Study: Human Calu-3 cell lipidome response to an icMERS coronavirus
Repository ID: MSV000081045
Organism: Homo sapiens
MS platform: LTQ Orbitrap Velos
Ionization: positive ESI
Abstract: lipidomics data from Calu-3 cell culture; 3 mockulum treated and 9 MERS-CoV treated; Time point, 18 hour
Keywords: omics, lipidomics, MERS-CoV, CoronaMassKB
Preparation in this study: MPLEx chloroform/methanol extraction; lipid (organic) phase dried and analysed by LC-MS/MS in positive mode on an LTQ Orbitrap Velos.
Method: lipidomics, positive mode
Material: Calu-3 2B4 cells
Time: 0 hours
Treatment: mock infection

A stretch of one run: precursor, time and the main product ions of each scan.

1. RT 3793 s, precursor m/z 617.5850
mz	RelativeIntensity
93.0695	31
95.0852	100
97.0646	32
97.1009	47
107.0855	30
109.1010	76
111.1167	21
121.1011	62
123.1169	41
135.1169	55
149.1325	22
250.2535	33
262.2530	58
279.2680	52
307.2995	69
335.3307	58
599.5738	26
617.5912	94

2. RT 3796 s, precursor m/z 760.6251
mz	RelativeIntensity
184.0410	66
340.3624	10
364.3259	30
365.3359	36
366.3571	15
367.3936	9
368.3809	13
392.3558	32
393.3690	48
394.3720	19
396.4294	14
397.4314	8
420.3831	31
421.4028	47
422.3841	25
619.7089	100
741.7625	13
742.7484	26

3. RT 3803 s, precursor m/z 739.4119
mz	RelativeIntensity
339.9742	24
347.3488	31
365.3342	100
370.4467	6
441.3676	2
442.3129	4
469.3505	3
592.7130	11
593.7643	4
614.5659	12
615.6333	3
618.7144	12
619.6337	15
640.6774	16
641.6678	11
679.6313	4
720.9167	7
722.2576	43

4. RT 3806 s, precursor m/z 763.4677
mz	RelativeIntensity
183.9971	51
184.9560	5
282.9867	4
321.9685	20
389.4008	37
406.2403	3
407.4343	100
506.2405	3
578.4666	5
620.7452	5
621.7556	26
622.6542	12
639.6348	4
643.6169	3
665.6434	4
744.2943	3
745.3544	6
746.4085	28

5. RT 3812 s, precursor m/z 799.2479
mz	RelativeIntensity
184.0063	100
184.9887	4
497.4599	3
591.7092	2
613.7545	3
614.7366	3
615.6541	3
616.7935	3
618.9841	3
657.6873	17
658.8872	9
711.0707	3
738.7336	10
739.7502	78
740.7574	20
755.5742	4
780.7971	9
781.8477	10

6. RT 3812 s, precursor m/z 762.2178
mz	RelativeIntensity
183.9978	42
185.0479	6
281.0194	12
282.0262	14
283.0104	20
284.0219	7
301.0056	5
430.1356	5
431.1382	13
432.1335	7
433.1240	8
504.1668	7
505.1507	23
506.1476	17
507.1272	20
619.8469	9
620.6892	100
621.7273	9

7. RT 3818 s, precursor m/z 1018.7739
mz	RelativeIntensity
254.1740	10
310.9817	10
496.5506	23
497.5898	10
522.7892	15
658.7022	20
676.8112	16
723.6578	11
803.9432	11
813.6719	11
834.9421	10
838.9486	11
856.9276	30
916.8589	14
941.0945	10
957.1579	14
959.0715	22
1000.7676	100

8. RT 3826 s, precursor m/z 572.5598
mz	RelativeIntensity
95.0855	100
95.1139	58
96.1321	54
122.1323	51
122.9006	61
150.1891	52
202.8260	62
204.8191	65
333.7910	77
336.2044	64
340.1314	68
354.3379	56
468.2766	67
543.7869	55

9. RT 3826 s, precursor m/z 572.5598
mz	RelativeIntensity
498.9666	2
537.5582	77
553.5920	2
554.6222	14
555.5495	100

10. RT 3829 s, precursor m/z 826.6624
mz	RelativeIntensity
184.0054	100
627.6314	12
633.8356	4
634.7235	4
642.8435	3
643.7378	4
644.8334	17
645.7717	70
646.7731	69
647.8363	8
648.7799	8
662.8195	8
663.7764	33
664.7861	28
685.7334	28
766.7476	74
767.7385	85
783.7609	4

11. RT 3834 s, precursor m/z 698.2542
mz	RelativeIntensity
147.0656	12
149.0448	47
167.0555	6
207.0324	17
209.0118	4
221.0844	100
225.0429	63
227.0221	2
239.0951	34
281.0511	39
295.1030	33
299.0618	30
313.1147	3
341.0177	2
355.0709	10
369.1216	14

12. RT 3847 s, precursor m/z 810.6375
mz	RelativeIntensity
337.3065	8
392.3278	32
418.3546	4
419.4011	14
420.3700	10
446.3973	8
448.4779	4
449.4515	6
472.4420	9
474.4447	71
627.6497	8
630.7509	16
648.7735	6
669.7035	100
750.6345	14
751.6375	76
766.6946	4
792.7244	16

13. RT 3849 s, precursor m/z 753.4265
mz	RelativeIntensity
340.0197	22
361.4189	37
379.4213	100
392.3094	4
393.3498	2
735.8259	11
736.4872	27

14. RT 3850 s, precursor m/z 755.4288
mz	RelativeIntensity
340.0174	23
340.9902	10
342.0325	16
361.4062	41
362.4090	20
363.3625	25
379.3712	100
380.3964	73
381.4111	64
392.3596	5
393.3712	5
614.7266	4
695.5463	17
696.5436	10
711.5571	5
736.4965	11
737.6379	35
738.4578	51

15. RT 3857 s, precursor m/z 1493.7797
mz	RelativeIntensity
706.8372	39
719.6257	42
761.8417	43
775.8215	56
869.6720	48
874.9943	47
875.6732	38
891.6290	70
893.1874	36
895.7445	77
902.7754	61
917.3750	45
919.5536	43
920.3639	63
921.5591	75
1322.1750	49
1475.4078	100
1476.0867	42

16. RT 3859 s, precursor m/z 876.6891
mz	RelativeIntensity
184.0021	51
526.3948	3
691.8570	9
734.7958	21
735.7523	100
752.7771	2
815.8970	2
816.7395	17
817.7563	9
832.7407	21
833.7292	14

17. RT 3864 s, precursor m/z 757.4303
mz	RelativeIntensity
340.2407	14
363.3473	13
364.3120	42
379.4556	39
390.4500	37
392.4050	14
393.3181	29
447.4440	14
503.0728	12
616.6639	13
697.6610	100
698.5371	46
699.6616	19
713.3418	19
722.6435	12
738.6785	24
739.8920	76
740.6543	31

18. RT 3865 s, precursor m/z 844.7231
mz	RelativeIntensity
183.9587	92
184.9850	11
186.0270	3
659.6849	52
682.7263	100
785.6643	6
801.7344	4
825.9647	4
826.7822	16

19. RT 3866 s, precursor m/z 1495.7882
mz	RelativeIntensity
618.7249	23
621.5737	27
623.5503	34
647.6106	23
649.6414	19
761.7264	26
849.7858	21
871.5653	19
873.5471	57
875.5394	23
877.5778	39
891.7527	23
892.6906	45
897.5270	100
900.7028	22
920.7156	27
1434.2261	45
1478.3351	19

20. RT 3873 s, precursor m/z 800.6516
mz	RelativeIntensity
183.9998	100
461.4700	3
504.4285	4
532.4747	2
560.5585	2
659.7000	15
740.6885	23
741.6940	8
782.7917	2

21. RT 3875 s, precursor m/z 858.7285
mz	RelativeIntensity
183.9994	26
385.3062	7
442.4326	5
474.3896	37
496.4650	8
659.7952	14
673.7689	23
678.7917	6
696.8755	4
717.6296	26
735.7800	10
771.5046	8
798.6554	9
799.7197	16
800.7922	5
815.6536	100
840.8115	31
841.7505	5

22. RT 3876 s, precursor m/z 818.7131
mz	RelativeIntensity
184.0527	100
185.0322	17
186.0259	4
759.7360	2
800.0985	3
800.9123	12

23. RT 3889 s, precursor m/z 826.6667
mz	RelativeIntensity
184.0094	61
221.9161	2
504.4773	3
627.7249	20
643.7817	2
685.7397	4
725.6123	5
765.9375	2
766.7744	30
767.7026	100
783.8452	3
808.8278	2

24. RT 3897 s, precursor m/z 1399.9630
mz	RelativeIntensity
575.6174	28
577.0474	38
796.6880	34
822.4969	34
823.7117	40
824.6412	50
825.4828	25
832.6805	32
833.8428	46
848.6636	34
849.7732	46
850.7032	100
851.8258	28
852.7913	53
877.7773	33
1212.7599	29
1382.3075	33
1383.4023	23

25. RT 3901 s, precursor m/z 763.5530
mz	RelativeIntensity
184.0016	100
185.0006	18
186.0103	8
389.4423	5
394.4068	2
407.4395	10
577.6781	3
578.7104	25
617.7556	7
622.7128	5
639.6713	10
664.6407	4
665.5920	4
705.6844	3
727.6642	2
744.9407	6
745.7395	12
746.7126	4

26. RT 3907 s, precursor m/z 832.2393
mz	RelativeIntensity
147.0656	7
149.0449	30
184.0734	40
185.0769	7
221.0845	45
225.0430	17
239.0951	15
266.9992	9
281.0512	44
285.0098	19
299.0618	33
341.0178	24
344.9766	8
355.0702	100
359.0287	20
400.9846	12
415.0370	23
429.0893	6

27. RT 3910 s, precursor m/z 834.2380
mz	RelativeIntensity
147.0656	26
149.0448	100
184.0734	39
221.0844	81
225.0430	49
239.0952	29
266.9991	30
281.0512	83
282.0516	28
283.0485	33
285.0097	67
287.0070	24
299.0617	60
341.0172	32
355.0704	57
356.0706	26
357.0678	34
359.0290	27

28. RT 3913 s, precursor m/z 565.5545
mz	RelativeIntensity
113.0663	16
127.0682	22
141.0356	23
155.1583	23
165.1618	7
169.1144	24
183.1120	30
197.1071	21
211.1779	11
239.2578	20
253.2473	42
281.3067	13
291.3036	50
297.2579	46
309.3086	100
536.6851	7
537.7337	6
547.6470	13

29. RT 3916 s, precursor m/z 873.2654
mz	RelativeIntensity
184.0529	100
185.0335	23
186.0603	13
309.2428	7
492.4329	6
599.6394	70
608.6979	8
617.6812	10
687.7855	47
688.9070	12
813.6705	93
814.7838	30
830.7988	6
841.4241	7
854.8917	48
855.8049	27
856.9017	11
864.6865	7

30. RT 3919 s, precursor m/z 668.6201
mz	RelativeIntensity
254.2841	3
266.2845	21
284.2949	29
366.3733	2
384.3839	10
632.6347	10
650.6451	100

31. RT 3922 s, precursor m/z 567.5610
mz	RelativeIntensity
127.1073	26
140.9947	28
155.1686	28
169.1164	43
183.0693	33
184.0950	22
197.1151	23
253.2699	44
254.3088	45
267.2989	36
291.2868	30
292.2533	57
297.3411	34
298.2340	54
309.2728	87
310.3215	100
548.7167	21
549.6732	25

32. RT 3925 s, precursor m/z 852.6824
mz	RelativeIntensity
184.0193	100
292.3557	2
566.5513	2
660.7860	3
668.8387	2
669.8743	3
672.7735	71
673.4390	3
674.7879	8
690.8002	31
711.7598	80
791.8092	6
792.7712	71
793.7681	52
834.8527	3

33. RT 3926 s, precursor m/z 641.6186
mz	RelativeIntensity
207.0607	3
293.3452	41
297.3533	9
385.3075	7
398.7142	3
426.7049	7
434.4792	3
479.2432	3
510.7335	4
578.8300	20
582.4348	8
584.1905	4
585.6404	3
598.6217	3
605.9208	3
613.9298	3
623.7695	100
624.7330	24

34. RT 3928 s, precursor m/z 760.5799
mz	RelativeIntensity
184.0279	100
184.8176	2
313.3251	5
341.3679	4
364.3362	12
369.4173	8
392.3703	34
397.4589	4
420.4304	24
448.4448	35
476.4694	2
619.7745	10
742.0439	4
742.8179	14

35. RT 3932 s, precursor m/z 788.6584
mz	RelativeIntensity
184.0237	21
392.3980	10
393.3897	12
394.3718	4
395.4323	3
396.4438	4
397.4452	2
448.4841	5
449.4610	8
450.4526	3
603.6720	2
647.7518	100
769.7714	4
770.8105	5

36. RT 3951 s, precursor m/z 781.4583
mz	RelativeIntensity
340.0502	19
389.4506	46
407.4358	100
656.8504	4
657.7695	3
762.9330	3
764.3760	24

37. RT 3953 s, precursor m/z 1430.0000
mz	RelativeIntensity
575.4573	58
576.5407	100
577.6898	32
603.6860	34
627.5316	34
820.7032	41
828.6998	33
835.6973	39
851.5612	25
852.6445	53
853.5541	33
854.8009	60
870.0397	39
877.6217	31
1229.9811	30
1297.2665	32
1411.4813	47
1412.6429	27

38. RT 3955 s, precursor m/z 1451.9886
mz	RelativeIntensity
95.0853	5
109.1012	4
121.1011	3
135.1168	3
176.9924	5
195.0028	3
256.9587	12
265.2520	4
274.9693	100
275.9724	5
573.4880	3
574.4925	3
575.5034	27
576.5067	23
601.5189	24
602.5228	22
603.5339	3
604.5375	3

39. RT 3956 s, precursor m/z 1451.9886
mz	RelativeIntensity
574.6193	5
575.6171	35
576.5951	35
577.5937	5
601.6138	34
602.6139	35
603.6021	10
604.6357	5
847.5582	12
848.6448	15
849.5876	80
850.5612	88
851.5465	14
858.5608	5
875.5887	84
876.5797	100
877.5745	27
878.5897	13

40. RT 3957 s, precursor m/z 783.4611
mz	RelativeIntensity
183.9633	6
294.3046	3
339.9991	26
341.0347	11
342.0187	15
389.4026	39
390.4399	33
391.4417	27
407.4166	100
408.4592	85
409.4432	68
410.1509	3
599.6276	4
723.5579	19
724.5500	8
764.6115	10
765.5505	26
766.4544	40

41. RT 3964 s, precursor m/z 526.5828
mz	RelativeIntensity
507.8439	100
508.8345	6

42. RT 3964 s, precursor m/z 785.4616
mz	RelativeIntensity
184.0551	100
185.1105	13
342.1183	26
390.3917	35
391.4170	60
392.3776	31
393.3471	51
601.7199	15
697.8168	13
725.5715	79
726.7505	30
741.7273	20
742.6738	27
743.6407	16
766.8174	43
767.8499	76
768.6498	23
777.3431	13

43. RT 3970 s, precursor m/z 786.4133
mz	RelativeIntensity
183.9781	100
185.0030	5
339.3430	7
364.3608	10
392.3039	65
393.3333	18
395.4326	20
396.3940	7
420.3616	10
421.3603	5
423.4136	4
448.3704	35
449.3997	11
474.4923	7
475.5484	4
476.5675	4
768.7393	18
769.8125	19

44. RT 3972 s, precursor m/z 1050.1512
mz	RelativeIntensity
268.3003	3
296.3316	2
297.3350	2
524.5771	52
525.5804	100
526.5835	50
527.5873	3

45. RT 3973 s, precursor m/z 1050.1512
mz	RelativeIntensity
524.9073	100
525.6797	97
526.5498	31

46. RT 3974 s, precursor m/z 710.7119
mz	RelativeIntensity
411.4122	50
437.4655	7
439.4896	20
467.5496	19
479.4742	5
493.6603	23
521.6066	54
549.7267	23
564.6721	6
586.7825	9
652.7943	100
655.7527	5
674.0779	8
674.9420	7
675.8005	19
691.9525	8
692.9142	52
693.8071	25

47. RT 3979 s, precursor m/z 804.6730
mz	RelativeIntensity
184.0291	100
185.0352	20
186.0857	3
605.6700	20
619.6850	2
663.7872	16
745.5538	3
786.8580	4

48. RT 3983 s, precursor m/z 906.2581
mz	RelativeIntensity
147.0658	11
149.0450	43
184.0735	91
185.0771	11
207.0326	11
221.0846	73
225.0432	38
239.0952	23
266.9995	14
281.0515	49
285.0099	28
299.0621	37
341.0180	81
355.0704	100
359.0288	65
400.9850	20
415.0372	20
429.0888	32

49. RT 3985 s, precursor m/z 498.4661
mz	RelativeIntensity
479.8941	41
480.5542	95
481.4874	100

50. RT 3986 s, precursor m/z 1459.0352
mz	RelativeIntensity
524.5267	26
835.6986	40
853.6337	25
855.6940	25
856.5547	27
857.5665	85
858.6492	75
864.6195	48
875.6565	100
878.6653	27
879.6036	75
881.6899	33
883.5365	36
885.8054	27
1144.2217	40
1397.4022	26
1440.6141	54
1441.3016	32

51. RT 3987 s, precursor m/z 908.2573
mz	RelativeIntensity
149.0450	71
184.0736	24
221.0846	95
225.0433	49
239.0953	27
281.0513	53
285.0096	26
299.0620	38
341.0180	78
342.0187	29
343.0154	44
355.0705	100
356.0711	43
357.0676	51
359.0287	63
360.0299	25
361.0266	31
429.0893	23

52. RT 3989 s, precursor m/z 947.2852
mz	RelativeIntensity
336.3603	25
639.5903	16
646.7906	20
665.7078	17
674.0086	17
755.0469	14
833.9188	15
864.8635	20
866.1594	28
875.0226	13
884.9042	20
887.0687	24
887.8935	50
889.9423	16
911.5827	31
913.0209	23
929.0197	100
929.9777	94

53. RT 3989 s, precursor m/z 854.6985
mz	RelativeIntensity
184.0100	100
184.9136	2
592.5633	2
655.8354	2
671.8618	2
712.7980	6
713.8837	7
794.7300	15
795.7783	12
810.7775	12
811.7477	10
836.9724	2

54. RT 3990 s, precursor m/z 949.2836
mz	RelativeIntensity
264.2860	27
502.5978	19
524.7397	23
579.7807	19
615.5839	21
665.7252	27
791.8054	18
826.4445	18
850.8821	20
866.6682	27
867.8268	51
890.6711	24
894.8853	22
913.0885	18
930.8916	100
931.8774	86
932.7067	22
935.8650	36

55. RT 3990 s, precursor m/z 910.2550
mz	RelativeIntensity
149.0449	75
221.0844	83
222.0853	30
223.0805	45
225.0431	42
239.0958	35
281.0508	49
283.0480	37
299.0617	41
341.0184	48
342.0177	38
343.0160	67
355.0694	70
356.0706	60
357.0678	100
359.0312	34
360.0288	43
361.0253	65

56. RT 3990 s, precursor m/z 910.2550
mz	RelativeIntensity
269.0704	9
283.0224	9
341.0012	16
343.1663	22
344.1393	9
355.0898	30
356.1191	25
357.1069	52
358.0901	17
359.1567	19
429.1524	42
430.1233	48
431.1318	100
432.1478	42
433.1600	43
850.7753	9
892.8757	10
893.4822	8

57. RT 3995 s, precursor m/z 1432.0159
mz	RelativeIntensity
554.9471	26
740.0661	36
823.8643	27
825.6641	43
853.6759	44
857.7079	51
907.0055	56
908.0426	51
1027.8346	37
1098.0269	33
1159.0106	65
1160.3905	100
1182.8969	30
1188.4230	36
1277.2864	37
1387.3224	56
1395.3800	60
1413.7081	57

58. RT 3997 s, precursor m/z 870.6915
mz	RelativeIntensity
184.0280	100
587.5682	2
606.6505	2
685.7443	6
729.8181	5
811.8550	9
834.8261	2
852.0335	7
853.0183	14

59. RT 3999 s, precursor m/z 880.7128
mz	RelativeIntensity
183.9586	100
184.9648	6
592.5510	4
739.7641	55
798.7043	3
820.7513	4
821.7925	14
862.0285	4
863.0618	4

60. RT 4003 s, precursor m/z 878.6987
mz	RelativeIntensity
183.9629	100
274.9689	3
579.7130	2
603.6869	4
604.6360	33
695.7697	2
737.8317	6
796.7329	4
817.9591	3
818.7651	29
819.8395	22
835.8922	2
859.9293	2
860.9661	5
